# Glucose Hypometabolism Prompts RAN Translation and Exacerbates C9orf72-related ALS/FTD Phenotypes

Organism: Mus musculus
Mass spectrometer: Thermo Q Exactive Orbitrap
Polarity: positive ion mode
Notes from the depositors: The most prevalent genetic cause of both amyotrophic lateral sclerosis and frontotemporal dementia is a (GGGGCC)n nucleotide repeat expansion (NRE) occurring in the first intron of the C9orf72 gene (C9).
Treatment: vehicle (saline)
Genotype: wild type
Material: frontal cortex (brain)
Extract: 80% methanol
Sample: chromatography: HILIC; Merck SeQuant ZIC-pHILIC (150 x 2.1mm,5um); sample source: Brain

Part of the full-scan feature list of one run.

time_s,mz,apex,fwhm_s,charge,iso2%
718,198.054,6.4e4,11,-,-
718,160.096,5.6e4,52,-,-
718,194.048,5.5e4,12,-,-
718,150.112,2.7e4,28,-,-
720,127.050,5.8e4,369,-,-
720,213.047,5.0e4,8,-,-
720,126.091,4.9e4,364,-,-
720,136.112,4.7e4,379,-,-
720,167.048,2.8e4,28,-,-
721,219.097,1.6e5,12,-,-
721,400.242,1.0e5,33,-,-
721,506.012,6.2e4,12,-,-
721,855.062,4.6e4,8,-,-
721,278.097,4.2e4,6,-,-
721,520.180,3.1e4,20,-,-
721,465.991,2.9e4,5,-,-
721,527.994,2.8e4,5,-,-
721,409.123,2.6e4,13,-,-
722,221.076,2.0e5,19,-,-
722,245.041,4.5e4,11,-,-
722,383.216,4.2e4,41,-,-
722,235.992,4.2e4,16,-,-
722,126.102,2.6e4,15,-,-
723,216.086,3.4e5,11,1,-
723,450.017,3.2e5,15,-,-
723,248.086,9.4e4,19,-,-
723,122.081,8.0e4,30,-,-
723,319.123,5.6e4,16,-,-
723,255.100,4.9e4,9,-,-
723,615.151,3.6e4,9,-,-
723,234.109,3.5e4,10,-,-
723,874.092,3.5e4,7,-,-
723,230.230,2.9e4,223,-,-
723,84.057,2.7e4,82,-,-
724,220.018,2.0e5,24,-,-
724,338.075,1.5e5,15,-,-
724,285.068,9.3e4,11,-,-
724,357.054,9.1e4,12,-,-
724,172.169,6.6e4,368,-,-
724,405.198,4.6e4,39,-,-
724,227.114,3.9e4,15,-,-
724,324.127,3.0e4,10,-,-
726,160.075,2.6e5,23,-,-
726,155.117,6.0e4,361,-,-
726,112.112,5.4e4,361,-,-
726,140.070,4.6e4,359,-,-
726,588.084,3.9e4,6,-,-
726,163.125,3.0e4,21,-,-
726,199.107,2.8e4,333,-,-
726,318.128,2.4e4,9,-,-
727,296.096,3.0e5,47,1,-
727,241.048,2.8e5,13,-,-
727,205.117,2.7e5,11,-,-
727,469.048,1.2e5,11,-,-
727,346.039,7.3e4,11,-,-
727,206.077,5.6e4,66,-,-
727,394.126,3.8e4,11,-,-
727,305.108,2.4e4,11,-,-
728,263.086,7.2e4,16,-,-
728,132.065,6.2e4,129,-,-
728,271.035,5.0e4,11,-,-
728,405.007,4.8e4,15,-,-
728,148.073,4.6e4,16,-,-
728,776.080,2.8e4,9,-,-
728,236.095,2.6e4,5,-,-
728,165.065,2.6e4,335,-,-
729,625.113,4.2e5,14,1,8
729,630.068,1.4e5,14,1,-
729,422.034,8.7e4,24,-,-
729,244.092,6.9e4,11,-,-
729,290.144,5.4e4,11,-,-
729,652.050,3.2e4,7,-,-
729,130.122,3.1e4,27,-,-
729,231.133,3.0e4,12,-,-
729,291.154,2.6e4,5,-,-
729,174.033,2.5e4,10,-,-
731,177.101,1.9e5,20,-,-
731,709.932,7.0e4,14,-,-
731,709.789,6.2e4,14,-,-
731,524.100,5.8e4,6,-,-
731,620.097,4.7e4,14,-,-
731,212.083,4.1e4,15,-,-
731,237.107,4.0e4,10,-,-
731,427.030,3.1e4,6,-,-
731,828.254,3.0e4,5,-,-
731,956.132,2.7e4,5,-,-
732,151.625,2.5e5,11,2,-
732,697.098,6.0e4,6,-,-
732,490.071,4.3e4,10,-,-
732,710.218,3.5e4,20,-,-
732,163.125,3.5e4,30,-,-
732,133.075,3.1e4,92,-,-
732,146.117,2.4e4,15,-,-
733,371.035,2.4e5,11,1,-
733,247.092,1.6e5,15,-,-
733,278.086,9.0e4,41,-,-
733,233.041,7.3e4,12,-,-
733,351.040,5.0e4,14,-,-
733,449.131,3.7e4,10,-,-
734,249.053,2.9e5,11,1,-
734,212.086,7.5e4,9,-,-
734,212.104,6.1e4,7,-,-
734,710.075,4.3e4,16,-,-
734,103.061,2.9e4,12,-,-
736,188.055,8.0e4,9,-,-
736,255.063,7.9e4,9,-,-
736,706.062,7.3e4,10,-,-
736,122.060,4.5e4,106,-,-
736,579.071,3.8e4,7,-,-
736,156.065,2.8e4,92,-,-
736,182.092,2.3e4,12,-,-
737,168.065,2.8e5,10,1,-
737,447.030,1.1e5,9,-,-
737,127.038,3.4e4,11,-,-
737,127.058,2.6e4,320,-,-
737,178.072,2.5e4,7,-,-
738,144.065,4.2e5,12,1,-
738,459.900,3.0e4,14,-,-
738,147.983,2.8e4,40,-,-
739,416.858,4.4e5,16,1,-
739,400.899,9.8e4,12,-,-
739,256.927,7.8e4,14,-,-
739,218.983,2.9e4,27,-,-
739,373.910,2.9e4,19,-,-
739,116.052,2.8e4,19,-,-
739,414.895,2.8e4,21,-,-
739,467.950,2.4e4,9,-,-
739,372.044,2.3e4,9,-,-
741,433.885,3.1e5,16,-,-
741,336.892,2.3e5,21,-,-
741,438.840,2.2e5,23,-,-
741,140.010,1.6e5,12,-,-
741,116.010,1.4e5,10,-,-
741,353.919,1.2e5,24,-,-
741,196.960,9.8e4,12,-,-
741,98.984,8.4e4,12,-,-
741,487.114,4.3e4,14,-,-
741,311.963,4.0e4,11,-,-
741,392.913,3.7e4,10,-,-
741,409.940,3.6e4,11,-,-
741,294.937,3.3e4,11,-,-
741,272.052,2.9e4,10,-,-
741,260.010,2.6e4,19,-,-
741,605.892,2.6e4,6,-,-
741,278.097,2.4e4,11,-,-
741,396.859,2.4e4,33,-,-
742,253.007,2.8e5,16,-,-
742,97.028,2.5e5,12,-,-
742,262.138,5.2e4,14,-,-
742,507.916,3.8e4,11,-,-
742,287.062,3.3e4,14,-,-
742,370.958,2.9e4,12,-,-
742,266.086,2.7e4,48,-,-
742,399.902,2.6e4,10,-,-
742,472.905,2.5e4,12,-,-
742,454.814,2.4e4,19,-,-
743,254.041,1.8e5,12,-,-
743,112.050,1.6e5,19,-,-
743,450.924,6.4e4,14,-,-
743,540.831,4.3e4,20,-,-
743,573.817,3.8e4,19,-,-
743,108.068,2.4e4,112,-,-
743,316.959,2.4e4,15,-,-
743,115.038,2.3e4,10,-,-
744,195.005,3.8e4,18,-,-
746,292.078,5.1e4,14,-,-
746,300.083,4.5e4,11,-,-
746,531.862,4.4e4,19,-,-
746,176.961,4.0e4,20,-,-
746,202.106,2.6e4,324,-,-
746,514.835,2.5e4,18,-,-
747,654.767,2.7e4,23,-,-
747,270.063,2.6e4,16,-,-
747,218.942,2.5e4,20,-,-
749,203.149,4.2e5,27,1,-
749,192.032,3.4e5,17,1,-
749,291.128,2.9e5,11,1,-
749,243.025,2.5e5,14,-,-
749,191.065,1.9e5,14,-,-
749,261.036,1.0e5,23,-,-
749,260.052,6.3e4,14,-,-
749,263.051,4.3e4,10,-,-
749,145.049,3.9e4,13,-,-
749,477.911,2.7e4,18,-,-
749,451.165,2.3e4,8,-,-
751,146.026,5.1e4,18,-,-
751,124.112,4.0e4,364,-,-
751,276.107,3.4e4,18,-,-
751,109.028,3.1e4,11,-,-
751,125.090,2.3e4,196,-,-
752,278.062,9.4e4,17,-,-
752,108.080,8.2e4,378,-,-
752,283.018,7.4e4,14,-,-
752,163.139,3.0e4,51,-,-
753,460.822,5.3e4,22,-,-
753,416.871,4.7e4,33,-,-
753,446.104,3.0e4,10,-,-
754,562.153,1.7e5,15,1,-
754,206.065,8.3e4,30,-,-
754,484.115,5.5e4,13,-,-
